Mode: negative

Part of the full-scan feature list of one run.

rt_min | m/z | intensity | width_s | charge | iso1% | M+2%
3.44 | 423.936 | 4.1e1 | 3 | - | - | -
3.44 | 485.015 | 2.5e1 | 4 | - | - | -
3.45 | 531.035 | 5.8e1 | 3 | - | - | -
3.45 | 415.040 | 2.3e1 | 3 | - | - | -
3.45 | 179.065 | 2.0e1 | 3 | - | - | -
3.46 | 784.144 | 3.3e1 | 6 | - | - | -
3.50 | 591.981 | 5.1e0 | 5 | - | - | -
3.52 | 390.061 | 1.5e1 | 3 | - | - | -
3.53 | 771.197 | 2.4e1 | 3 | - | - | -
3.53 | 494.088 | 2.3e1 | 4 | - | - | -
3.53 | 175.059 | 2.2e1 | 11 | - | - | -
3.53 | 1056.829 | 1.2e1 | 3 | - | - | -
3.53 | 429.136 | 2.4e1 | 3 | - | - | -
3.53 | 476.023 | 1.0e1 | 4 | - | - | -
3.54 | 530.025 | 2.0e1 | 3 | - | - | -
3.55 | 469.130 | 5.5e1 | 2 | - | - | -
3.55 | 135.043 | 3.6e1 | 6 | - | - | -
3.55 | 1216.913 | 2.4e1 | 4 | 2 | 74 | -
3.56 | 1216.395 | 2.4e1 | 8 | - | - | -
3.56 | 116.929 | 2.3e1 | 5 | - | - | -
3.57 | 455.095 | 4.2e1 | 6 | - | - | -
3.57 | 102.945 | 2.0e1 | 8 | - | - | -
3.57 | 1952.656 | 4.1e0 | 4 | - | - | -
3.58 | 172.835 | 8.7e0 | 4 | - | - | -
3.59 | 183.010 | 2.0e1 | 8 | - | - | -
3.59 | 275.149 | 3.5e1 | 3 | - | - | -
3.59 | 1216.414 | 2.2e1 | 4 | 1 | 68 | 18
3.60 | 1376.956 | 2.1e1 | 5 | - | - | -
3.60 | 1128.348 | 1.0e1 | 6 | - | - | -
3.60 | 437.022 | 7.1e0 | 3 | - | - | -
3.60 | 168.832 | 4.1e0 | 7 | - | - | -
3.61 | 450.065 | 6.1e0 | 5 | - | - | -
3.62 | 901.255 | 3.0e1 | 4 | 1 | 50 | -
3.62 | 102.949 | 2.1e1 | 13 | - | - | -
3.62 | 463.039 | 2.1e1 | 5 | - | - | -
3.62 | 183.014 | 1.8e1 | 7 | - | - | -
3.62 | 100.935 | 5.0e0 | 13 | - | - | -
3.63 | 1288.935 | 1.2e1 | 4 | - | - | -
3.64 | 115.916 | 5.0e0 | 4 | - | - | -
3.65 | 1537.005 | 2.1e1 | 3 | - | - | -
3.65 | 1449.007 | 9.1e0 | 3 | - | - | -
3.66 | 451.047 | 1.5e1 | 3 | - | - | -
3.66 | 115.923 | 6.2e0 | 4 | - | - | -
3.67 | 784.146 | 2.5e1 | 9 | - | - | -
3.68 | 102.944 | 1.4e1 | 5 | - | - | -
3.68 | 736.164 | 1.2e1 | 3 | - | - | -
3.68 | 465.166 | 5.1e0 | 4 | - | - | -
3.69 | 132.871 | 7.1e0 | 5 | - | - | -
3.70 | 449.046 | 1.4e1 | 3 | - | - | -
3.70 | 484.018 | 1.4e1 | 4 | - | - | -
3.70 | 134.864 | 1.1e1 | 3 | - | - | -
3.70 | 1698.053 | 9.1e0 | 3 | - | - | -
3.71 | 455.104 | 5.7e1 | 4 | - | - | -
3.71 | 1697.589 | 9.1e0 | 4 | - | - | -
3.71 | 514.058 | 5.1e0 | 3 | - | - | -
3.72 | 103.921 | 1.1e1 | 3 | - | - | -
3.72 | 175.055 | 1.1e1 | 5 | - | - | -
3.73 | 968.449 | 1.0e1 | 4 | - | - | -
3.73 | 132.867 | 9.6e0 | 6 | - | - | -
3.74 | 855.144 | 1.5e1 | 3 | - | - | -
3.75 | 593.144 | 5.8e1 | 3 | - | - | -
3.75 | 807.192 | 4.3e1 | 3 | - | - | -
3.75 | 828.099 | 3.8e1 | 4 | - | - | -
3.75 | 492.098 | 2.3e1 | 4 | - | - | -
3.75 | 823.157 | 2.3e1 | 4 | - | - | -
3.75 | 836.134 | 1.9e1 | 3 | - | - | -
3.75 | 1178.318 | 1.0e1 | 4 | - | - | -
3.76 | 103.917 | 7.1e0 | 3 | - | - | -
3.79 | 548.967 | 2.4e1 | 2 | - | - | -
3.80 | 907.092 | 1.3e1 | 3 | - | - | -
3.81 | 365.142 | 4.4e1 | 4 | - | - | -
3.82 | 510.988 | 3.5e1 | 3 | - | - | -
3.82 | 115.922 | 1.3e1 | 6 | - | - | -
3.83 | 439.027 | 3.6e1 | 5 | - | - | -
3.83 | 858.160 | 3.1e1 | 4 | - | - | -
3.83 | 812.306 | 2.4e1 | 3 | - | - | -
3.83 | 609.167 | 2.2e1 | 4 | - | - | -
3.83 | 455.088 | 1.2e1 | 5 | - | - | -
3.84 | 822.143 | 5.8e1 | 4 | - | - | -
3.84 | 862.126 | 5.3e1 | 4 | - | - | -
3.84 | 485.034 | 4.9e1 | 4 | - | - | -
3.84 | 225.062 | 3.9e1 | 4 | - | - | -
3.84 | 867.160 | 3.2e1 | 3 | - | - | -
3.84 | 1195.298 | 3.1e1 | 2 | - | - | -
3.84 | 899.127 | 1.9e1 | 5 | - | - | -
3.84 | 1650.321 | 1.8e1 | 3 | - | - | -
3.84 | 113.024 | 1.6e1 | 3 | - | - | -
3.85 | 526.037 | 4.8e1 | 4 | - | - | -
3.85 | 277.073 | 4.5e1 | 2 | - | - | -
3.85 | 453.095 | 4.1e1 | 2 | - | - | -
3.85 | 149.023 | 2.9e1 | 3 | - | - | -
3.85 | 486.030 | 2.6e1 | 6 | - | - | -
3.85 | 814.183 | 1.8e1 | 4 | - | - | -
3.85 | 877.140 | 1.6e1 | 3 | - | - | -
3.85 | 170.834 | 1.4e1 | 8 | - | - | -
3.85 | 914.166 | 1.2e1 | 5 | - | - | -
3.86 | 509.978 | 5.7e1 | 4 | - | - | -
3.86 | 527.029 | 2.6e1 | 3 | - | - | -
3.86 | 463.170 | 2.6e1 | 2 | - | - | -
3.86 | 857.121 | 1.4e1 | 5 | - | - | -
3.86 | 511.977 | 5.2e1 | 3 | - | - | -
3.86 | 484.038 | 3.8e1 | 8 | - | - | -
3.86 | 173.082 | 3.1e1 | 4 | - | - | -
3.91 | 946.206 | 3.3e1 | 2 | - | - | -
3.92 | 978.113 | 5.8e1 | 2 | - | - | -
3.92 | 332.007 | 2.1e1 | 4 | - | - | -
3.92 | 274.987 | 1.8e1 | 2 | - | - | -
3.92 | 495.061 | 5.8e1 | 3 | - | - | -
3.92 | 547.991 | 4.7e1 | 3 | - | - | -
3.92 | 290.982 | 4.6e1 | 3 | - | - | -
3.92 | 627.940 | 4.5e1 | 4 | - | - | -
3.92 | 492.053 | 4.4e1 | 4 | - | - | -
3.92 | 507.037 | 4.1e1 | 5 | 1 | 32 | -
3.92 | 636.113 | 4.1e1 | 2 | - | - | -
3.92 | 1271.258 | 3.8e1 | 2 | - | - | -
3.92 | 631.148 | 3.5e1 | 3 | - | - | -
3.92 | 519.031 | 3.4e1 | 4 | - | - | -
3.92 | 1352.239 | 3.3e1 | 3 | - | - | -
3.92 | 1006.045 | 3.0e1 | 3 | - | - | -
3.92 | 527.057 | 2.9e1 | 3 | - | - | -
3.92 | 891.176 | 2.8e1 | 3 | - | - | -
3.92 | 625.953 | 1.8e1 | 3 | - | - | -
3.92 | 860.154 | 1.4e1 | 5 | - | - | -
3.93 | 695.125 | 4.9e1 | 3 | - | - | -
3.93 | 889.148 | 3.2e1 | 4 | - | - | -
3.93 | 945.139 | 1.6e1 | 3 | - | - | -
3.93 | 1024.043 | 1.4e1 | 3 | - | - | -
3.95 | 650.072 | 3.4e1 | 3 | - | - | -
3.96 | 549.071 | 2.8e1 | 3 | - | - | -
3.96 | 183.013 | 2.2e1 | 15 | - | - | -
3.97 | 193.049 | 5.6e1 | 3 | - | - | -
3.97 | 784.165 | 1.4e1 | 5 | - | - | -
3.97 | 623.134 | 1.2e1 | 3 | - | - | -
3.97 | 918.079 | 1.0e1 | 3 | - | - | -
3.97 | 476.004 | 4.3e1 | 2 | - | - | -
3.97 | 447.050 | 4.1e1 | 9 | - | - | -
3.97 | 537.986 | 1.5e1 | 4 | - | - | -
3.98 | 827.153 | 3.7e1 | 3 | - | - | -
3.98 | 179.073 | 2.9e1 | 3 | - | - | -
3.98 | 578.163 | 2.1e1 | 4 | - | - | -
3.98 | 436.042 | 1.9e1 | 4 | - | - | -
3.99 | 191.033 | 2.4e1 | 3 | - | - | -
3.99 | 719.215 | 2.1e1 | 3 | - | - | -
3.99 | 232.038 | 1.5e1 | 3 | - | - | -
4.00 | 706.206 | 5.5e1 | 4 | - | - | -
4.00 | 717.203 | 3.4e1 | 3 | - | - | -
4.00 | 683.250 | 2.1e1 | 3 | - | - | -
4.00 | 172.829 | 9.1e0 | 6 | - | - | -
4.01 | 667.183 | 4.5e1 | 3 | - | - | -
4.02 | 173.867 | 5.1e0 | 4 | - | - | -
4.03 | 153.092 | 5.4e1 | 3 | - | - | -
4.03 | 433.199 | 5.3e1 | 3 | - | - | -
4.03 | 161.043 | 4.2e1 | 3 | - | - | -
4.03 | 390.125 | 3.7e1 | 4 | - | - | -
4.03 | 101.021 | 1.5e1 | 5 | - | - | -
4.04 | 605.084 | 1.9e1 | 3 | - | - | -
4.04 | 587.139 | 1.1e1 | 3 | - | - | -
4.04 | 553.171 | 8.7e0 | 4 | - | - | -
4.05 | 207.024 | 1.3e1 | 2 | - | - | -
4.06 | 229.024 | 8.1e0 | 5 | - | - | -
4.07 | 355.104 | 2.7e1 | 4 | - | - | -
4.07 | 546.140 | 2.0e1 | 5 | - | - | -
4.07 | 507.146 | 1.5e1 | 3 | - | - | -
4.07 | 179.053 | 1.0e1 | 6 | - | - | -
4.08 | 537.183 | 9.1e0 | 3 | - | - | -
4.08 | 407.200 | 8.9e0 | 4 | - | - | -
4.08 | 206.966 | 8.1e0 | 4 | - | - | -
4.08 | 231.059 | 8.1e0 | 5 | - | - | -
4.09 | 681.232 | 3.1e1 | 3 | - | - | -
4.11 | 482.058 | 9.8e0 | 8 | - | - | -
4.11 | 669.204 | 5.1e0 | 4 | - | - | -
4.12 | 478.068 | 2.0e1 | 5 | - | - | -
4.12 | 102.950 | 1.9e1 | 5 | - | - | -
4.12 | 403.151 | 1.2e1 | 2 | - | - | -
4.12 | 586.198 | 6.1e0 | 4 | - | - | -
4.13 | 917.242 | 9.1e0 | 3 | - | - | -
4.13 | 178.980 | 5.1e0 | 3 | - | - | -
4.15 | 183.016 | 2.4e1 | 5 | - | - | -
4.15 | 225.107 | 1.2e1 | 5 | - | - | -
4.15 | 134.987 | 7.1e0 | 5 | - | - | -
4.16 | 1360.371 | 2.5e1 | 4 | - | - | -
4.16 | 481.065 | 2.4e1 | 4 | - | - | -
4.16 | 151.038 | 1.7e1 | 3 | - | - | -
4.16 | 674.614 | 1.5e1 | 2 | 2 | 113 | -
4.16 | 573.089 | 1.1e1 | 2 | - | - | -
4.17 | 567.131 | 4.6e1 | 3 | 2 | 38 | -
4.17 | 334.090 | 3.2e1 | 2 | - | - | -
4.17 | 205.049 | 1.5e1 | 5 | - | - | -
4.17 | 546.126 | 9.6e0 | 7 | - | - | -
4.18 | 353.101 | 5.8e1 | 4 | - | - | -
4.19 | 563.097 | 5.0e1 | 3 | - | - | -
4.19 | 447.046 | 4.7e1 | 5 | - | - | -
4.19 | 146.043 | 1.3e1 | 4 | - | - | -
4.19 | 451.039 | 1.0e1 | 4 | - | - | -
4.19 | 611.141 | 1.4e1 | 3 | - | - | -
4.19 | 785.233 | 1.0e1 | 5 | - | - | -
4.19 | 133.011 | 1.0e1 | 4 | - | - | -
4.20 | 514.213 | 5.2e1 | 3 | - | - | -
4.20 | 991.335 | 1.0e1 | 4 | - | - | -
4.21 | 613.141 | 1.1e1 | 4 | - | - | -
4.22 | 770.199 | 2.3e1 | 3 | - | - | -
4.23 | 134.862 | 1.1e1 | 6 | - | - | -
4.24 | 389.120 | 5.0e1 | 9 | - | - | -
4.25 | 518.164 | 5.4e1 | 3 | - | - | -
4.26 | 662.200 | 5.0e1 | 6 | - | - | -
4.26 | 694.061 | 2.5e1 | 5 | - | - | -
4.26 | 703.049 | 7.1e0 | 4 | - | - | -
4.26 | 493.072 | 4.1e0 | 6 | - | - | -
4.27 | 467.011 | 5.7e1 | 3 | - | - | -
4.27 | 438.077 | 1.1e1 | 5 | - | - | -
4.28 | 609.168 | 1.3e1 | 2 | - | - | -
4.28 | 391.070 | 1.2e1 | 5 | - | - | -
4.29 | 915.269 | 5.0e1 | 3 | - | - | -
4.29 | 161.044 | 3.0e1 | 4 | - | - | -
4.29 | 611.121 | 2.0e1 | 4 | - | - | -
4.29 | 451.034 | 6.1e0 | 5 | - | - | -
4.30 | 101.024 | 1.9e1 | 4 | - | - | -
4.30 | 113.019 | 1.0e1 | 5 | - | - | -
4.30 | 172.093 | 8.1e0 | 5 | - | - | -
4.31 | 183.015 | 1.5e1 | 4 | - | - | -
4.31 | 1359.313 | 1.4e1 | 3 | - | - | -
4.31 | 134.985 | 6.1e0 | 7 | - | - | -
4.32 | 581.186 | 3.2e1 | 2 | - | - | -
4.32 | 680.080 | 6.4e0 | 5 | - | - | -
4.33 | 535.188 | 4.4e1 | 3 | - | - | -
4.33 | 103.919 | 1.1e1 | 10 | - | - | -
4.34 | 436.067 | 5.8e1 | 3 | - | - | -
4.34 | 518.164 | 4.6e1 | 4 | - | - | -
4.35 | 777.256 | 2.8e1 | 9 | - | - | -
4.35 | 756.199 | 1.7e1 | 3 | - | - | -
4.35 | 100.928 | 5.1e0 | 6 | - | - | -
4.35 | 644.250 | 7.1e0 | 5 | - | - | -
4.35 | 217.859 | 5.1e0 | 3 | - | - | -
4.35 | 1022.273 | 4.1e0 | 4 | - | - | -
4.37 | 210.953 | 4.1e0 | 3 | - | - | -
4.38 | 152.891 | 7.1e0 | 6 | - | - | -
4.39 | 530.104 | 4.6e1 | 5 | - | - | -
4.39 | 829.315 | 2.8e1 | 4 | - | - | -
4.39 | 179.053 | 2.6e1 | 5 | - | - | -
4.39 | 523.221 | 2.1e1 | 4 | - | - | -
4.39 | 510.046 | 1.6e1 | 3 | - | - | -
4.40 | 485.099 | 2.8e1 | 2 | - | - | -
4.40 | 102.946 | 2.1e1 | 14 | - | - | -
4.40 | 421.158 | 1.4e1 | 4 | - | - | -
4.40 | 101.938 | 5.6e0 | 6 | - | - | -
4.41 | 100.931 | 8.8e0 | 3 | - | - | -
4.41 | 806.280 | 4.1e0 | 3 | - | - | -
4.41 | 824.297 | 5.1e0 | 5 | - | - | -
4.41 | 433.041 | 4.1e0 | 5 | - | - | -
4.42 | 510.200 | 1.2e1 | 3 | - | - | -
4.42 | 115.920 | 1.0e1 | 3 | - | - | -
4.42 | 306.065 | 7.1e0 | 4 | - | - | -
4.42 | 160.843 | 5.1e0 | 5 | - | - | -
4.43 | 579.073 | 3.7e1 | 2 | - | - | -
4.43 | 855.204 | 1.2e1 | 4 | - | - | -
4.43 | 769.215 | 1.1e1 | 4 | - | - | -
4.43 | 103.916 | 8.1e0 | 5 | - | - | -
4.44 | 223.061 | 3.2e1 | 3 | - | - | -
4.44 | 670.076 | 8.1e0 | 4 | - | - | -
4.45 | 581.184 | 4.1e1 | 4 | - | - | -
4.45 | 741.222 | 1.0e1 | 4 | - | - | -
4.46 | 137.008 | 5.3e1 | 40 | - | - | -
4.46 | 872.254 | 5.1e0 | 4 | - | - | -
4.47 | 617.253 | 4.2e1 | 3 | - | - | -
4.47 | 829.299 | 4.1e1 | 4 | - | - | -
4.47 | 633.256 | 3.9e1 | 3 | - | - | -
4.47 | 799.337 | 3.1e1 | 5 | - | - | -
4.47 | 727.220 | 1.6e1 | 4 | - | - | -
4.48 | 183.017 | 1.4e1 | 6 | - | - | -
4.49 | 134.988 | 7.1e0 | 8 | - | - | -
4.50 | 723.248 | 7.1e0 | 5 | - | - | -
4.51 | 543.053 | 5.6e1 | 4 | - | - | -
4.51 | 977.115 | 5.6e1 | 3 | - | - | -
4.51 | 332.008 | 3.1e1 | 4 | - | - | -
4.51 | 445.038 | 3.1e1 | 4 | - | - | -
4.51 | 161.039 | 6.1e0 | 5 | - | - | -
4.52 | 525.048 | 5.6e1 | 4 | - | - | -
4.52 | 283.995 | 4.1e1 | 3 | - | - | -
4.52 | 1011.059 | 3.7e1 | 4 | - | - | -
4.52 | 154.054 | 2.4e1 | 3 | - | - | -
4.52 | 461.008 | 1.1e1 | 2 | - | - | -
4.52 | 557.013 | 3.8e1 | 3 | - | - | -
4.52 | 226.872 | 2.2e1 | 4 | - | - | -
4.52 | 538.985 | 1.5e1 | 4 | - | - | -
4.52 | 311.918 | 1.1e1 | 3 | - | - | -
4.53 | 547.982 | 4.9e1 | 4 | - | - | -
4.53 | 223.097 | 3.8e1 | 2 | - | - | -
4.53 | 172.829 | 1.3e1 | 11 | - | - | -
4.54 | 152.893 | 2.2e1 | 3 | - | - | -
4.55 | 514.186 | 2.1e1 | 4 | - | - | -
4.56 | 433.195 | 2.8e1 | 2 | - | - | -
4.56 | 206.966 | 6.1e0 | 7 | - | - | -
4.57 | 115.920 | 1.3e1 | 4 | - | - | -
4.57 | 436.033 | 1.1e1 | 4 | - | - | -
4.58 | 183.013 | 2.0e1 | 21 | - | - | -
4.60 | 722.053 | 2.0e1 | 4 | - | - | -
4.60 | 689.088 | 1.3e1 | 3 | - | - | -
4.60 | 170.836 | 1.3e1 | 5 | - | - | -
4.61 | 613.131 | 5.4e1 | 3 | - | - | -
4.61 | 667.050 | 3.0e1 | 3 | - | - | -
4.61 | 792.997 | 1.6e1 | 5 | - | - | -
4.62 | 640.144 | 5.5e1 | 2 | - | - | -
4.62 | 681.076 | 2.4e1 | 4 | - | - | -
4.62 | 686.052 | 1.7e1 | 4 | - | - | -
4.63 | 116.927 | 5.2e1 | 59 | - | - | -
4.63 | 478.071 | 3.6e1 | 5 | - | - | -
4.63 | 668.038 | 2.3e1 | 4 | - | - | -
4.63 | 576.898 | 1.7e1 | 3 | - | - | -
4.63 | 908.310 | 8.9e0 | 5 | - | - | -
4.63 | 688.060 | 8.5e0 | 3 | - | - | -
4.63 | 959.378 | 2.8e1 | 3 | - | - | -
4.63 | 975.368 | 2.4e1 | 3 | - | - | -
4.63 | 669.038 | 2.0e1 | 3 | - | - | -
4.63 | 633.273 | 1.9e1 | 5 | - | - | -
4.64 | 431.207 | 1.3e1 | 3 | - | - | -
4.66 | 907.294 | 2.0e1 | 3 | - | - | -
4.66 | 153.087 | 1.6e1 | 3 | - | - | -
4.66 | 162.978 | 7.1e0 | 5 | - | - | -
4.66 | 117.925 | 5.7e0 | 2 | - | - | -
4.68 | 206.971 | 1.0e1 | 7 | - | - | -
4.68 | 173.870 | 1.3e1 | 4 | - | - | -
4.68 | 492.088 | 5.1e0 | 4 | - | - | -
4.69 | 359.145 | 3.6e1 | 4 | - | - | -
4.70 | 620.107 | 3.5e1 | 3 | - | - | -
4.70 | 419.127 | 3.1e1 | 4 | - | - | -
4.70 | 330.141 | 2.4e1 | 3 | - | - | -
4.70 | 535.165 | 1.2e1 | 4 | - | - | -
4.72 | 783.279 | 1.5e1 | 4 | - | - | -
4.72 | 134.987 | 8.1e0 | 8 | - | - | -
4.72 | 420.145 | 6.1e0 | 4 | - | - | -
4.73 | 807.266 | 1.0e1 | 8 | - | - | -
4.73 | 117.921 | 7.3e0 | 2 | - | - | -
4.74 | 447.046 | 1.3e1 | 4 | - | - | -
4.74 | 977.288 | 1.9e1 | 4 | - | - | -
4.75 | 548.176 | 4.7e1 | 3 | - | - | -
4.75 | 795.257 | 9.1e0 | 4 | - | - | -
4.75 | 982.276 | 8.1e0 | 4 | - | - | -
4.75 | 145.924 | 8.1e0 | 8 | - | - | -
4.76 | 717.266 | 3.0e1 | 7 | - | - | -
4.76 | 718.287 | 1.8e1 | 4 | - | - | -
4.76 | 549.171 | 1.5e1 | 6 | - | - | -
4.77 | 172.832 | 1.5e1 | 5 | - | - | -
4.77 | 136.869 | 7.1e0 | 6 | - | - | -
4.78 | 207.012 | 3.6e1 | 5 | - | - | -
4.78 | 855.328 | 1.7e1 | 4 | - | - | -
4.78 | 162.981 | 8.9e0 | 3 | - | - | -
4.78 | 1027.265 | 6.1e0 | 3 | - | - | -
4.79 | 631.240 | 7.1e0 | 5 | - | - | -
4.79 | 983.359 | 2.1e1 | 3 | 1 | 57 | -
4.80 | 117.931 | 1.1e1 | 7 | - | - | -
4.80 | 633.206 | 5.1e0 | 4 | - | - | -
4.80 | 638.072 | 5.1e0 | 5 | - | - | -
4.81 | 193.047 | 5.4e1 | 3 | - | - | -
4.81 | 604.052 | 2.8e1 | 3 | - | - | -
4.81 | 479.052 | 7.1e0 | 4 | - | - | -
4.81 | 813.277 | 5.1e0 | 5 | - | - | -
4.82 | 585.193 | 2.7e1 | 8 | - | - | -
4.82 | 112.983 | 4.3e0 | 5 | - | - | -
4.84 | 172.829 | 1.7e1 | 10 | - | - | -
4.84 | 853.288 | 9.1e0 | 5 | - | - | -
4.84 | 103.918 | 8.4e0 | 6 | - | - | -
4.85 | 307.167 | 3.3e1 | 4 | - | - | -
4.85 | 982.325 | 5.0e0 | 3 | - | - | -
4.87 | 115.918 | 1.4e1 | 4 | - | - | -
4.88 | 455.042 | 5.2e1 | 9 | - | - | -
4.89 | 804.014 | 2.2e1 | 5 | - | - | -
4.89 | 765.052 | 2.2e1 | 3 | - | - | -
4.90 | 505.137 | 5.6e1 | 3 | - | - | -
4.90 | 749.069 | 3.2e1 | 5 | - | - | -
4.90 | 371.063 | 2.9e1 | 4 | - | - | -
4.90 | 778.045 | 2.7e1 | 4 | - | - | -
4.90 | 1068.139 | 2.2e1 | 2 | - | - | -
4.90 | 801.039 | 2.2e1 | 4 | - | - | -
4.90 | 700.105 | 1.5e1 | 4 | - | - | -
4.90 | 338.064 | 5.8e1 | 4 | - | - | -
4.90 | 239.054 | 5.7e1 | 4 | - | - | -
4.90 | 223.510 | 5.6e1 | 2 | - | - | -
4.90 | 748.049 | 5.6e1 | 4 | - | - | -
4.90 | 166.060 | 4.9e1 | 4 | - | - | -
4.90 | 1126.069 | 4.4e1 | 5 | - | - | -
4.90 | 1465.134 | 3.3e1 | 4 | - | - | -
4.90 | 479.994 | 2.4e1 | 4 | - | - | -
4.90 | 1095.132 | 2.0e1 | 2 | - | - | -
4.90 | 534.171 | 1.3e1 | 5 | - | - | -
4.90 | 1804.165 | 1.2e1 | 2 | - | - | -
4.91 | 742.067 | 5.9e1 | 4 | - | - | -
4.91 | 1057.173 | 5.3e1 | 3 | - | - | -
4.91 | 207.026 | 5.2e1 | 4 | - | - | -
4.91 | 178.061 | 5.1e1 | 8 | - | - | -
4.91 | 740.057 | 5.1e1 | 3 | - | - | -
4.91 | 342.109 | 4.4e1 | 6 | - | - | -
4.91 | 747.046 | 3.8e1 | 5 | - | - | -
4.91 | 238.050 | 3.3e1 | 3 | - | - | -
4.91 | 1043.175 | 2.9e1 | 4 | - | - | -
4.91 | 433.110 | 2.8e1 | 4 | - | - | -
4.91 | 617.041 | 2.5e1 | 4 | - | - | -
4.91 | 481.996 | 2.3e1 | 5 | - | - | -
4.91 | 477.066 | 2.2e1 | 7 | - | - | -
4.91 | 151.039 | 2.2e1 | 4 | - | - | -
4.91 | 751.058 | 1.9e1 | 3 | - | - | -
